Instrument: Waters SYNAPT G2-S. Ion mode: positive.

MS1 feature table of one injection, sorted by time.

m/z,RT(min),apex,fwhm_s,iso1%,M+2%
464.335,19.38,1.3e4,26,49,-
533.341,19.38,8.8e3,16,52,-
599.380,19.38,8.8e3,16,70,-
353.079,19.38,7.9e3,34,-,-
511.327,19.38,6.1e3,14,46,-
547.338,19.38,5.7e3,16,-,-
606.386,19.38,5.7e3,19,-,-
409.183,19.38,5.5e3,19,-,-
524.827,19.38,5.5e3,12,72,-
562.360,19.38,5.2e3,14,-,-
546.840,19.38,4.8e3,12,-,-
502.815,19.38,4.8e3,10,-,-
453.211,19.38,4.5e3,21,-,-
701.410,19.38,4.1e3,8,-,-
540.349,19.38,3.9e3,10,-,-
480.801,19.38,3.8e3,12,-,-
489.314,19.38,3.7e3,17,-,-
579.861,19.38,3.6e3,15,-,-
613.379,19.38,3.4e3,10,-,-
365.161,19.38,3.4e3,15,-,-
800.059,19.38,3.0e3,10,-,-
493.313,19.38,2.6e3,17,-,-
577.367,19.41,1.2e4,16,45,-
555.354,19.41,9.9e3,14,56,-
621.393,19.41,8.4e3,19,57,-
643.406,19.41,5.6e3,14,54,-
591.365,19.41,4.6e3,14,-,-
497.236,19.41,3.9e3,17,-,-
717.467,19.41,3.1e3,17,-,-
475.827,19.41,2.9e3,19,-,-
568.855,19.45,4.6e3,8,95,-
665.419,19.45,4.4e3,15,56,-
166.134,19.45,2.7e3,13,-,-
585.288,19.45,1.6e3,21,-,-
557.414,19.51,2.2e3,13,-,-
168.150,19.59,1.4e4,29,12,-
605.360,19.59,1.5e3,25,-,-
208.181,19.63,1.2e3,9,-,-
223.155,19.66,4.6e3,23,-,-
615.384,19.66,1.0e3,8,-,-
351.099,19.70,1.2e3,14,-,-
